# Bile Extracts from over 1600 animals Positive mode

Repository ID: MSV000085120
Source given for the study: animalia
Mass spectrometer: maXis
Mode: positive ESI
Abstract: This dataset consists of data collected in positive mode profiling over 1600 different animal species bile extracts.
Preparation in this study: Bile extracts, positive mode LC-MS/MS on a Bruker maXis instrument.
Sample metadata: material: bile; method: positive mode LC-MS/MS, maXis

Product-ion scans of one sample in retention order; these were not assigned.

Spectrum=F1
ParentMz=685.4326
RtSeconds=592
   peak_mz         RA
=====================
   685.208         13
   685.431        999

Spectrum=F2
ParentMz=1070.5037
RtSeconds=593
   peak_mz         RA
=====================
   146.980        153
   226.956         93
   406.329        118
   625.515        151
   626.524        103
   723.471        108
   749.509        257
   750.473         77
   750.511         85
   782.552        122
   808.462        112
   808.577        999
   809.587        454
   810.566         93

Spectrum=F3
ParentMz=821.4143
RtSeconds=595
   peak_mz         RA
=====================
   146.979         56
   153.137         34
   154.146         26
   156.112         24
   158.153         27
   159.113         24
   184.072         64
   185.071         25
   216.916         26
   463.196         30
   685.436        999
   686.436        448
   687.435        114
   688.465         34

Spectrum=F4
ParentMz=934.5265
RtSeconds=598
   peak_mz         RA
=====================
   146.982        559
   226.953        117
   273.108         85
   365.121         82
   603.523        157
   625.514        443
   626.529        209
   749.439         97
   749.517        311
   750.499         99
   808.492        184
   808.588        999
   809.589        451
   810.584        113

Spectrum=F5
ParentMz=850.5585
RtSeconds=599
   peak_mz         RA
=====================
   146.981        999
   185.115        126
   216.921        201
   577.510        154
   599.503        305
   600.499        272
   723.431        133
   723.501        462
   724.498        274
   780.543        256
   782.571        865
   783.498        134
   783.575        316
   784.577        119

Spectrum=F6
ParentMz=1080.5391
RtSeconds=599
   peak_mz         RA
=====================
   749.503         70
   750.521         39
   780.558         26
   782.549         59
   783.585         44
   808.421         59
   808.586        999
   809.401         26
   809.587        529
   810.590        162
   811.557         31
   876.579        157
   877.577         75
   944.564         83

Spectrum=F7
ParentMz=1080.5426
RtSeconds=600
   peak_mz         RA
=====================
   226.939         37
   749.499         69
   750.507         35
   782.563         49
   808.386         44
   808.442         57
   808.578        999
   809.580        480
   810.590        173
   876.572        195
   877.515         46
   877.566        122
   878.586         46
   944.570         60

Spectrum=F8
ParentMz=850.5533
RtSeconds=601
   peak_mz         RA
=====================
   146.981        793
   216.918        180
   577.514        300
   578.538        120
   597.490        145
   599.490        548
   600.503        361
   721.489        152
   723.491        420
   724.496        184
   781.561        182
   782.571        999
   783.575        584
   784.571        121

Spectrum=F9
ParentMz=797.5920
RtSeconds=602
   peak_mz         RA
=====================
   146.985        240
   164.992         50
   184.072        999
   185.067         47
   599.503         72
   625.508        107
   626.521         54
   723.491         94
   749.502        151
   750.512         44
   782.571        132
   783.569         89
   786.606        125
   787.603         58

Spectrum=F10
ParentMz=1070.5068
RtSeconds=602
   peak_mz         RA
=====================
   146.981        289
   625.490         90
   626.522         93
   749.503        265
   750.512        138
   782.557         96
   782.590        125
   808.395         77
   808.588        999
   809.592        599
   810.598        184
   866.549         72
   867.531        103
   876.559         79

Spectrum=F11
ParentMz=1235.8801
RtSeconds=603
   peak_mz         RA
=====================
   625.462         64
   625.507         93
   749.509        137
   750.514         60
   782.581        220
   783.580         66
   808.444         77
   808.586        999
   809.593        540
   810.575        108
   876.571        132
   877.476         49
   877.549        192
   892.546         46

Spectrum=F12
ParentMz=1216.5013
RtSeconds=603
   peak_mz         RA
=====================
   226.948         72
   625.525         56
   749.460         67
   749.513        145
   750.508         86
   780.548         58
   782.567        154
   808.417         78
   808.579        999
   809.564        283
   809.593        314
   810.570        113
   876.545        154
   877.561        101
